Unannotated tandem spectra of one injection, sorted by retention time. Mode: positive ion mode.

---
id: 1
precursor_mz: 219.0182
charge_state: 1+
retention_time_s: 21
productMz: [98.976,116.986,134.997,177.008,177.034,155.082,120.081,195.018]
i: [1.00,0.56,0.24,0.17,0.08,0.05,0.05,0.04]

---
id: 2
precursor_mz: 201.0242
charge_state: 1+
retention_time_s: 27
productMz: [187.009,144.998,168.998,130.982,86.097,173.129,158.964,60.045,164.953,158.977]
i: [1.00,0.83,0.16,0.08,0.07,0.04,0.04,0.03,0.03,0.02]

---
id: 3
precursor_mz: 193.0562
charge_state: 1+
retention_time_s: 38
productMz: [119.019,161.030,179.040,101.009,137.030,133.035,143.019,175.046]
i: [1.00,0.82,0.62,0.28,0.19,0.08,0.04,0.03]

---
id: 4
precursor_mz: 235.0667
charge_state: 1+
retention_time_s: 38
productMz: [161.030,119.019,179.041,101.009,137.030,221.051,143.019,203.041,110.072,175.046]
i: [1.00,0.70,0.69,0.21,0.12,0.05,0.05,0.05,0.02,0.02]

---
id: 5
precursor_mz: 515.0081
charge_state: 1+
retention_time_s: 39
productMz: [104.993,186.996,268.999]
i: [1.00,0.89,0.76]

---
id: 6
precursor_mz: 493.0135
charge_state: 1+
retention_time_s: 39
productMz: [104.993,247.004,329.008,186.996,268.999]
i: [1.00,0.81,0.34,0.23,0.06]

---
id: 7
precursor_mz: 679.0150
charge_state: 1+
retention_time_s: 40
productMz: [268.999,186.996,104.993,433.006,351.002]
i: [1.00,0.77,0.55,0.15,0.06]

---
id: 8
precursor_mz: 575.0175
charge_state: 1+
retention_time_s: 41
productMz: [104.993,247.005,329.008,186.996,268.999,411.010]
i: [1.00,0.97,0.82,0.27,0.18,0.07]

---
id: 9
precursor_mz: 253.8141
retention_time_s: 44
productMz: [195.113,194.129,167.118,237.135,125.071,70.066]
i: [1.00,0.18,0.06,0.06,0.02,0.02]

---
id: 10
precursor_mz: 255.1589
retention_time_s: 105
productMz: [196.117,195.114,195.133,168.122,238.140,70.066,167.119,126.075]
i: [1.00,0.23,0.12,0.06,0.04,0.02,0.02,0.02]

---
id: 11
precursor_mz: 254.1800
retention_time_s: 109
productMz: [195.113,194.129,237.135,167.118,125.071]
i: [1.00,0.12,0.06,0.05,0.02]

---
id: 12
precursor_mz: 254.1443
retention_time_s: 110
productMz: [195.113,194.129,167.118,237.135,125.071,70.066]
i: [1.00,0.12,0.05,0.05,0.02,0.02]

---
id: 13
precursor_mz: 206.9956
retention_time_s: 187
productMz: [132.959,150.969,192.980,161.030,119.019,179.041,174.969,190.077,146.974,164.985]
i: [1.00,0.97,0.48,0.27,0.23,0.22,0.20,0.16,0.10,0.10]

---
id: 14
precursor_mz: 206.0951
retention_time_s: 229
productMz: [189.075,147.064,146.060,145.084,132.959,160.095,150.969,191.972,119.069,188.071]
i: [1.00,0.55,0.14,0.10,0.09,0.07,0.07,0.05,0.05,0.04]

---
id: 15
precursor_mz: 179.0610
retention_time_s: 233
productMz: [132.959,104.964,150.969,164.985,146.974,98.976,119.020,122.974,133.035,161.030]
i: [1.00,1.00,0.99,0.60,0.53,0.45,0.45,0.40,0.24,0.23]

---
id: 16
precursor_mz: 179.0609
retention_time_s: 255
productMz: [104.964,150.969,132.959,164.985,146.974,119.019,122.974,133.035,98.976,161.030]
i: [1.00,0.97,0.96,0.57,0.44,0.41,0.37,0.36,0.35,0.20]

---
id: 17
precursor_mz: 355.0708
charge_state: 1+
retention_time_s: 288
productMz: [91.058,285.010,355.071,73.048,98.976,313.108,70.066,110.072,271.038,268.979]
i: [1.00,0.98,0.93,0.75,0.23,0.21,0.19,0.16,0.12,0.06]

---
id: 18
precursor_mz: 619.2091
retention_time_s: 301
productMz: [317.082,359.092,335.092,341.184,70.066,244.130,377.103,299.069,559.190,110.072]
i: [1.00,0.71,0.41,0.16,0.15,0.14,0.13,0.06,0.05,0.04]

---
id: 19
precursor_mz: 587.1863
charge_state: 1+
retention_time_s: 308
productMz: [317.082,359.093,335.092,285.059,303.069,70.066,345.077,319.263,363.019,223.940]
i: [1.00,0.86,0.73,0.39,0.15,0.08,0.08,0.08,0.07,0.07]

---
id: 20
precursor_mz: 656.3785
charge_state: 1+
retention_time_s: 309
productMz: [396.262,181.134,656.380,70.066,84.082,378.250,297.193,281.198,341.220,261.124]
i: [1.00,0.97,0.82,0.75,0.43,0.37,0.34,0.32,0.30,0.27]

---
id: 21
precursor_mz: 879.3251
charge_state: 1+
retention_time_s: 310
productMz: [359.092,317.082,335.092,377.103,559.188,821.065,383.251,382.464,434.298,304.216]
i: [1.00,0.67,0.26,0.18,0.14,0.04,0.04,0.03,0.03,0.03]

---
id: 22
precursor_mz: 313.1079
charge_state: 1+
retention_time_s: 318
productMz: [98.976,313.108,116.986,91.055,70.066,134.997,295.097,299.062,149.024,271.098]
i: [1.00,0.90,0.43,0.24,0.15,0.13,0.10,0.05,0.05,0.04]

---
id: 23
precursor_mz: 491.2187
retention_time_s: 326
productMz: [229.155,70.066,313.108,136.076,98.976,331.118,235.145,116.987,295.097,263.140]
i: [1.00,0.69,0.39,0.18,0.18,0.10,0.09,0.09,0.07,0.06]

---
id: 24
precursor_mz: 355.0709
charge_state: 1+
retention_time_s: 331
productMz: [91.058,285.010,355.071,73.048,313.108,98.976,70.066,116.986,110.072,331.119]
i: [1.00,0.89,0.72,0.61,0.29,0.24,0.16,0.09,0.09,0.07]

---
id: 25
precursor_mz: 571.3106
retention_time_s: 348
productMz: [230.114,70.066,215.140,72.082,213.088,243.135,133.061,329.183,86.097,231.210]
i: [1.00,0.65,0.21,0.16,0.09,0.06,0.05,0.05,0.04,0.03]

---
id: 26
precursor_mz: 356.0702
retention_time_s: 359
productMz: [334.143,348.140,70.066,325.137,84.045,283.127,292.132,107.050,244.097,101.072]
i: [1.00,0.16,0.15,0.12,0.11,0.08,0.06,0.05,0.04,0.04]

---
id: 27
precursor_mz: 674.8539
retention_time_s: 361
productMz: [244.130,70.066,147.077,504.247,245.134,233.129,505.250,261.124,227.103,268.166]
i: [1.00,0.35,0.19,0.19,0.14,0.11,0.09,0.06,0.04,0.03]

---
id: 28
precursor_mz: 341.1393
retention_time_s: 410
productMz: [327.124,98.976,116.987,309.113,134.997,70.066,84.082,285.113,86.097,72.082]
i: [1.00,0.60,0.32,0.18,0.13,0.13,0.11,0.06,0.06,0.05]

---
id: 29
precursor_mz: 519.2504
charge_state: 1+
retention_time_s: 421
productMz: [327.124,98.976,345.134,309.113,116.987,285.113,70.066,134.997,303.124,281.118]
i: [1.00,0.40,0.21,0.18,0.16,0.06,0.05,0.04,0.04,0.03]

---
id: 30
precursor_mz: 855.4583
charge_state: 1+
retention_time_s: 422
productMz: [284.125,155.082,642.348,70.066,397.209,369.213,72.082,610.318,625.326,604.086]
i: [1.00,0.49,0.40,0.39,0.36,0.12,0.11,0.09,0.09,0.09]

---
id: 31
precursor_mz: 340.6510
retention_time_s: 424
productMz: [98.976,327.124,72.082,116.986,291.117,70.066,340.651,309.112,134.997,285.113]
i: [1.00,0.94,0.85,0.50,0.24,0.21,0.18,0.17,0.14,0.13]

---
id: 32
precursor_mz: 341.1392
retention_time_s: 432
productMz: [327.124,98.976,116.986,70.066,309.113,134.997,285.113,303.124,72.082,84.082]
i: [1.00,0.93,0.43,0.21,0.17,0.11,0.10,0.05,0.05,0.05]

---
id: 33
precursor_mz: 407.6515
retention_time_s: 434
productMz: [70.066,86.097,407.651,197.129,84.045,364.134,238.079,60.045,72.082,217.119]
i: [1.00,0.40,0.33,0.28,0.21,0.21,0.17,0.16,0.15,0.13]

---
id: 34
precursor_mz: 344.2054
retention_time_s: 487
productMz: [70.066,229.155,302.090,214.130,71.069,169.109,197.104,112.087,230.159,320.101]
i: [1.00,0.14,0.10,0.08,0.06,0.05,0.05,0.04,0.03,0.03]

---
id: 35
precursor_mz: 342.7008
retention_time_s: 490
productMz: [301.087,70.066,86.097,319.097,243.135,215.140,213.088,230.114,283.075,133.061]
i: [1.00,0.72,0.43,0.41,0.35,0.19,0.17,0.15,0.13,0.09]

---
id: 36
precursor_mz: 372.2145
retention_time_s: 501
productMz: [70.066,91.058,286.010,73.048,356.071,285.010,214.130,92.058,197.104,183.150]
i: [1.00,0.23,0.19,0.17,0.16,0.08,0.06,0.04,0.03,0.03]

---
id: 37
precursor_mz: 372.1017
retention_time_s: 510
productMz: [70.066,91.058,286.010,356.071,73.048,285.010,92.058,74.047,214.130,300.063]
i: [1.00,0.51,0.41,0.39,0.33,0.19,0.08,0.06,0.06,0.06]

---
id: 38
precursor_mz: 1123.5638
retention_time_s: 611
productMz: [1123.564,1106.537,1034.553,866.463,1009.519,656.326,865.456,1008.534,528.299,359.207]
i: [1.00,0.30,0.24,0.15,0.10,0.05,0.04,0.03,0.03,0.02]

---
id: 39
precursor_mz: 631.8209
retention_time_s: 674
productMz: [70.066,230.114,183.150,337.224,155.082,213.087,133.061,365.219,217.134,72.082]
i: [1.00,0.56,0.13,0.11,0.09,0.08,0.08,0.07,0.07,0.05]

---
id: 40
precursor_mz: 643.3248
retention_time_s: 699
productMz: [70.066,344.176,283.109,303.113,643.326,372.172,275.119,255.113,400.166,247.123]
i: [1.00,0.83,0.79,0.71,0.49,0.36,0.30,0.25,0.22,0.19]

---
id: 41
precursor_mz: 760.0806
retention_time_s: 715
productMz: [70.066,360.192,263.140,86.097,304.105,72.082,322.115,197.129,417.188,126.055]
i: [1.00,0.50,0.45,0.19,0.15,0.12,0.12,0.12,0.10,0.10]

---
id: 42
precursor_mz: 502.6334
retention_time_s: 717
productMz: [70.066,72.082,86.097,263.139,74.061,360.192,229.155,183.150,71.069,211.144]
i: [1.00,0.26,0.13,0.10,0.10,0.08,0.07,0.06,0.06,0.06]

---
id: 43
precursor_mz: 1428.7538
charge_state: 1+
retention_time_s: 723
productMz: [594.326,337.224,365.219,838.446,183.150,155.082,609.341,230.114,252.134,411.224]
i: [1.00,0.64,0.48,0.44,0.43,0.40,0.34,0.32,0.23,0.17]

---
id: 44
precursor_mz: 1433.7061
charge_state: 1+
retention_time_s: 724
productMz: [1433.710,1416.684,1344.697,827.431,1176.604,583.326,812.402,966.477,1319.660,1318.672]
i: [1.00,0.39,0.21,0.10,0.09,0.07,0.05,0.03,0.02,0.02]

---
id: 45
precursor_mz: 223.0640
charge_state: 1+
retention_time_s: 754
productMz: [223.064,98.976,207.032,209.012,116.986,73.048,91.058,177.008,134.997,195.018]
i: [1.00,0.18,0.14,0.13,0.10,0.07,0.07,0.05,0.04,0.01]

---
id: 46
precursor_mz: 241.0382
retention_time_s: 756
productMz: [223.051,229.002,227.023,241.039,227.040,211.028,179.060,205.159,98.976,57.071]
i: [1.00,0.55,0.52,0.42,0.18,0.12,0.04,0.04,0.03,0.03]

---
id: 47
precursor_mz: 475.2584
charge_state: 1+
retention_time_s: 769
productMz: [305.128,287.117,98.976,227.096,245.107,116.986,203.096,134.997,263.117,185.085]
i: [1.00,0.97,0.94,0.73,0.60,0.40,0.33,0.24,0.17,0.13]

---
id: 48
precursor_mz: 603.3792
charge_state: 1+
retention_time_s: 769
productMz: [305.128,287.117,98.976,227.096,245.107,116.986,203.096,70.066,313.206,185.085]
i: [1.00,0.96,0.57,0.56,0.46,0.33,0.30,0.16,0.16,0.14]

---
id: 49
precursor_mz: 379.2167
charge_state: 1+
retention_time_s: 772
productMz: [227.096,245.107,379.216,56.966,209.085]
i: [1.00,0.50,0.12,0.10,0.10]

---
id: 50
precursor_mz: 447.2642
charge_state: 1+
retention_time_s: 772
productMz: [98.976,287.117,305.128,245.107,227.096,203.096,116.986,185.086,263.117,56.966]
i: [1.00,0.98,0.91,0.87,0.81,0.62,0.54,0.19,0.19,0.18]

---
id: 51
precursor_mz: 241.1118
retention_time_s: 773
productMz: [223.051,227.096,56.966,227.022,229.003,209.085,69.071,121.102,95.086,121.006]
i: [1.00,0.86,0.35,0.13,0.08,0.07,0.06,0.05,0.05,0.04]

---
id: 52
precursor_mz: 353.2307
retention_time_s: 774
productMz: [353.231,254.012,144.045,236.002,307.054,207.918,210.022,194.796,50.975,71.050]
i: [1.00,0.32,0.21,0.18,0.06,0.04,0.03,0.03,0.03,0.03]

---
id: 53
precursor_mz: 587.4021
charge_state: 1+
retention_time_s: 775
productMz: [289.150,271.140,119.019,101.009,229.129,253.129,137.030,70.066,215.077,205.129]
i: [1.00,0.79,0.46,0.17,0.11,0.08,0.08,0.08,0.04,0.04]

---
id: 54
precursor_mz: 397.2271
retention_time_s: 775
productMz: [227.096,245.107,233.113,397.228,209.085,379.216,56.966,57.071,70.066]
i: [1.00,0.49,0.14,0.10,0.09,0.08,0.03,0.03,0.02]

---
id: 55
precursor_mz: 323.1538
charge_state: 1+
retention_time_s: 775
productMz: [227.096,245.107,171.033,189.044,102.969,231.089,56.966,120.979,249.100,291.109]
i: [1.00,0.76,0.33,0.31,0.30,0.24,0.21,0.17,0.17,0.14]

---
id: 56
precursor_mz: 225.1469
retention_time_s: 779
productMz: [207.056,225.147,179.061]
i: [1.00,0.23,0.11]

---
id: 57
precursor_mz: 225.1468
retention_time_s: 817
productMz: [207.056,225.148,179.155,179.061,81.071,85.066,94.035,188.166,143.119,109.102]
i: [1.00,0.32,0.09,0.05,0.03,0.03,0.03,0.02,0.02,0.02]

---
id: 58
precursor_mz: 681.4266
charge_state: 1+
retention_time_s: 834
productMz: [313.133,211.101,98.976,253.112,229.112,271.122,116.986,331.143,347.226,467.269]
i: [1.00,0.42,0.39,0.34,0.26,0.23,0.21,0.16,0.09,0.08]

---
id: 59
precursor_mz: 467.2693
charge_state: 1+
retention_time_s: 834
productMz: [313.133,211.101,98.976,229.112,253.112,271.122,116.987,134.997,331.144,289.133]
i: [1.00,0.89,0.85,0.65,0.63,0.49,0.44,0.20,0.19,0.16]

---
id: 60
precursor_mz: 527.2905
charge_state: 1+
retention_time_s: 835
productMz: [313.133,211.101,98.976,253.112,271.122,229.112,116.986,331.144,134.997,347.226]
i: [1.00,0.50,0.50,0.44,0.27,0.26,0.24,0.21,0.07,0.06]

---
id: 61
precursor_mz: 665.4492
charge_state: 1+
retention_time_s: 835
productMz: [297.155,315.166,119.019,237.134,255.145,101.009,367.269,137.030,279.145,70.066]
i: [1.00,0.79,0.67,0.23,0.22,0.15,0.15,0.15,0.08,0.07]

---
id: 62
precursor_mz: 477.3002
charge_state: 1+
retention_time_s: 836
productMz: [477.301,237.147,459.291,281.154,263.144,238.111,254.853,438.261,122.117,75.906]
i: [1.00,0.48,0.14,0.06,0.06,0.03,0.03,0.03,0.03,0.02]

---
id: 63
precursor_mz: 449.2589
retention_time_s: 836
productMz: [253.112,271.122,289.133,449.260,69.071,235.101,55.055,211.101,389.238,245.143]
i: [1.00,0.85,0.25,0.23,0.18,0.15,0.15,0.14,0.11,0.06]

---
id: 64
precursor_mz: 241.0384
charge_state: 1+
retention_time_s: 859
productMz: [223.051,241.039,229.002,227.023,227.040,138.826,203.766,69.071,57.071,111.961]
i: [1.00,0.38,0.37,0.32,0.05,0.05,0.05,0.05,0.05,0.05]

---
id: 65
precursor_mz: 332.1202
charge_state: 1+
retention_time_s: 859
productMz: [91.055,240.269,98.976,300.165,58.066,116.987,244.110,188.047,145.857,130.858]
i: [1.00,0.68,0.64,0.46,0.33,0.30,0.25,0.10,0.08,0.08]

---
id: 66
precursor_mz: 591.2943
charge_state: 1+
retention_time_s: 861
productMz: [229.155,70.066,268.072,335.151,363.146,549.017,138.147,129.017,120.082,461.702]
i: [1.00,0.67,0.45,0.38,0.04,0.04,0.04,0.03,0.03,0.03]

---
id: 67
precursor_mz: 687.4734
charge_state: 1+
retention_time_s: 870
productMz: [315.148,255.127,333.159,98.976,273.138,231.127,116.986,213.117,134.997,297.137]
i: [1.00,0.65,0.53,0.46,0.38,0.32,0.27,0.23,0.15,0.09]

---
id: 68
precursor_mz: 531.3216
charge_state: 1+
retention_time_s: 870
productMz: [315.149,98.976,255.128,273.138,333.160,231.128,116.986,213.117,134.997,237.117]
i: [1.00,0.86,0.77,0.53,0.52,0.47,0.42,0.36,0.16,0.12]

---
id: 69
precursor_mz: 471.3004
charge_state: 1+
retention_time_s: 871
productMz: [255.127,98.976,273.138,315.149,231.127,116.986,213.116,333.159,134.997,56.966]
i: [1.00,0.91,0.84,0.80,0.68,0.61,0.48,0.32,0.31,0.12]

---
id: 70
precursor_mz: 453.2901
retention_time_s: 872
productMz: [255.127,273.138,57.071,237.117,163.149,181.159,453.290,56.966,71.086,199.065]
i: [1.00,0.38,0.14,0.10,0.08,0.08,0.07,0.07,0.04,0.04]

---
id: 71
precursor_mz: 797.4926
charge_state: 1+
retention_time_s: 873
productMz: [419.178,401.167,581.320,255.127,599.332,365.145,743.441,617.336,284.836,244.027]
i: [1.00,0.50,0.35,0.30,0.25,0.06,0.05,0.05,0.05,0.05]

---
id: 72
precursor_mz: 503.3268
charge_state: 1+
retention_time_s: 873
productMz: [315.148,255.127,98.976,333.159,231.127,116.987,213.117,273.138,134.997,369.268]
i: [1.00,0.84,0.72,0.59,0.44,0.39,0.39,0.28,0.11,0.09]

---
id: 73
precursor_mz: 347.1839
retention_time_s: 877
productMz: [243.136,347.184,98.976,255.127,116.986,273.138,315.149,259.094,134.997,261.147]
i: [1.00,0.32,0.31,0.24,0.19,0.14,0.10,0.05,0.04,0.04]

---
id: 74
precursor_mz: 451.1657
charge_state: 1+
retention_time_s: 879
productMz: [331.131,395.103,377.092,165.032,83.050,175.016,117.010,387.194,433.154,57.071]
i: [1.00,0.90,0.57,0.44,0.44,0.41,0.34,0.21,0.11,0.09]

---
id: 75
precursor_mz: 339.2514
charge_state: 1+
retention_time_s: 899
productMz: [339.251,142.939,72.082,94.101,90.082,115.863,259.309,57.052,58.983,61.935]
i: [1.00,0.18,0.04,0.03,0.03,0.03,0.03,0.03,0.03,0.02]

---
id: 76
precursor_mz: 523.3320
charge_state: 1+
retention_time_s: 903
productMz: [239.132,341.164,281.143,98.976,257.143,299.154,116.986,263.132,56.966,317.164]
i: [1.00,0.46,0.42,0.39,0.29,0.22,0.14,0.05,0.05,0.03]

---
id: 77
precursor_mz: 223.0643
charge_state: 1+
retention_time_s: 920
productMz: [223.064,98.976,116.986,209.012,177.008,134.997,207.032,69.071,195.019,106.093]
i: [1.00,0.48,0.35,0.23,0.12,0.10,0.09,0.08,0.07,0.06]

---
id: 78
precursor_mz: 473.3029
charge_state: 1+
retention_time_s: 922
productMz: [268.264,206.046,473.303,335.304,188.036,313.323,366.279,254.213,357.394,138.936]
i: [1.00,0.76,0.68,0.25,0.05,0.03,0.03,0.02,0.02,0.02]

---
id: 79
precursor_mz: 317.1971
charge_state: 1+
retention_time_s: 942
productMz: [317.197,235.119,185.030,169.035,167.020,153.040,299.186,251.114,151.025,217.108]
i: [1.00,0.62,0.29,0.26,0.17,0.16,0.15,0.12,0.09,0.06]

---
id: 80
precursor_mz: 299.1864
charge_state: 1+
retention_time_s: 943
productMz: [235.118,185.030,169.035,153.040,167.019,151.025,251.113,299.186,217.108,135.029]
i: [1.00,0.77,0.69,0.41,0.37,0.22,0.18,0.09,0.07,0.06]

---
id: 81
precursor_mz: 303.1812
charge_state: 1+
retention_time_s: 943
productMz: [171.015,303.181,237.098,153.004,221.103,155.019,219.087,137.009,285.170,185.030]
i: [1.00,0.83,0.68,0.32,0.22,0.19,0.08,0.08,0.07,0.07]

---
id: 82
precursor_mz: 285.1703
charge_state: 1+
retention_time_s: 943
productMz: [171.014,237.098,153.004,155.019,221.103,219.087,137.009]
i: [1.00,0.42,0.33,0.20,0.12,0.08,0.06]

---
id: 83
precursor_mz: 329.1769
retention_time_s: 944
productMz: [329.177,181.016,197.011,247.099,81.071,199.026,229.089,97.102,201.058,182.995]
i: [1.00,0.71,0.31,0.25,0.23,0.10,0.06,0.04,0.03,0.03]

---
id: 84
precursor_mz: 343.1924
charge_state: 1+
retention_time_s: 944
productMz: [343.194,181.016,81.071,247.099,195.032,211.027,197.011,199.027,263.094,191.177]
i: [1.00,0.51,0.17,0.15,0.14,0.12,0.07,0.04,0.04,0.03]

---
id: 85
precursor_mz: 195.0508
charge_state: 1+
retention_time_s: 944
productMz: [98.976,116.986,134.997,183.051,149.013,131.002,167.071,185.030,181.072,95.050]
i: [1.00,0.64,0.28,0.17,0.08,0.07,0.05,0.04,0.04,0.03]

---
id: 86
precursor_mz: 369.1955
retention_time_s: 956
productMz: [267.164,309.174,98.976,285.174,116.986,56.966,291.164,134.997,369.195,70.066]
i: [1.00,0.30,0.29,0.21,0.16,0.08,0.08,0.03,0.03,0.02]

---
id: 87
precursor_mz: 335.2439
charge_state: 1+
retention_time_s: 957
productMz: [321.228,237.134,185.030,169.035,167.020,153.040,151.025,303.217,253.129,219.124]
i: [1.00,0.90,0.61,0.48,0.39,0.28,0.25,0.22,0.17,0.07]

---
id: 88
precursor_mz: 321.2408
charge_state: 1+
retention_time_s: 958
productMz: [321.241,237.134,185.031,169.036,153.040,167.020,253.129,178.033,103.128,282.034]
i: [1.00,0.14,0.12,0.10,0.05,0.04,0.02,0.02,0.02,0.02]

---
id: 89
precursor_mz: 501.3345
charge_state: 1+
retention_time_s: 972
productMz: [296.296,206.046,501.334,363.336,84.082,345.757,189.003,240.994,133.123,356.696]
i: [1.00,0.72,0.39,0.12,0.03,0.03,0.03,0.03,0.02,0.02]

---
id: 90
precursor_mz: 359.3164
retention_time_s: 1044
productMz: [57.071,71.086,341.306,85.102,95.086,81.071,109.102,97.102,67.055,83.086]
i: [1.00,0.85,0.71,0.64,0.54,0.46,0.37,0.36,0.27,0.24]

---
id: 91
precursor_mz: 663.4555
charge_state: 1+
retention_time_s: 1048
productMz: [495.267,439.204,383.141,551.331,327.079,57.071,607.392,663.457,517.527,251.047]
i: [1.00,0.74,0.61,0.29,0.21,0.20,0.14,0.06,0.03,0.03]

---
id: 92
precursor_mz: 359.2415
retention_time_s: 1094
productMz: [359.241,70.066,93.038,109.032,217.133,73.923,118.117,119.838,80.045,125.958]
i: [1.00,0.13,0.10,0.04,0.04,0.03,0.03,0.03,0.03,0.03]

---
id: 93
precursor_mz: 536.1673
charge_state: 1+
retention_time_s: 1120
productMz: [299.062,167.056,149.045,344.977,91.058,415.038,281.052,73.048,359.030,239.095]
i: [1.00,0.28,0.17,0.17,0.16,0.16,0.14,0.13,0.10,0.08]

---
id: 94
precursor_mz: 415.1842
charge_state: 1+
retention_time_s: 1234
productMz: [405.163,387.152,369.141,351.129,274.975,378.148,401.168,292.986]
i: [1.00,0.95,0.16,0.10,0.08,0.05,0.02,0.02]

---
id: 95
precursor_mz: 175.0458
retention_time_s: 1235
productMz: [119.019,137.030,101.009,161.030,133.035,161.040,98.976]
i: [1.00,0.26,0.22,0.16,0.05,0.03,0.03]

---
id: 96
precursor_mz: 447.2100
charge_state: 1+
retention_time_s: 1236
productMz: [405.163,387.152,274.976,369.140,423.174,351.129,256.965,419.179,292.986,98.976]
i: [1.00,0.74,0.16,0.11,0.09,0.07,0.06,0.05,0.05,0.04]

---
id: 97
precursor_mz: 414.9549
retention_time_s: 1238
productMz: [405.163,387.153,274.976,256.965,292.986,369.140,351.128,98.976,341.239,401.167]
i: [1.00,0.88,0.36,0.15,0.12,0.11,0.09,0.08,0.05,0.03]

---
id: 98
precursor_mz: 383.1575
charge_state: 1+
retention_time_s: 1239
productMz: [341.238,369.140,323.226,359.248,98.976,351.129,210.231,279.256,347.180,372.806]
i: [1.00,0.33,0.30,0.14,0.11,0.10,0.08,0.08,0.08,0.07]

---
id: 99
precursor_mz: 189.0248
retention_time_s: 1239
productMz: [98.976,116.986,134.997,175.009,56.966,100.992]
i: [1.00,0.64,0.26,0.20,0.07,0.02]

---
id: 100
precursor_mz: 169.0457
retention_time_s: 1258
productMz: [155.030,137.019,70.066,122.942,104.964,169.045,118.979,136.990,154.964,136.959]
i: [1.00,0.16,0.09,0.08,0.04,0.03,0.02,0.02,0.02,0.02]

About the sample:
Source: Pseudomonas frederiksbergensis
Instrument: Q Exactive
Preparation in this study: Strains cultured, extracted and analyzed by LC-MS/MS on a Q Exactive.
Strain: OS210
Dataset: Tiny Earth JGI strains Batch 1
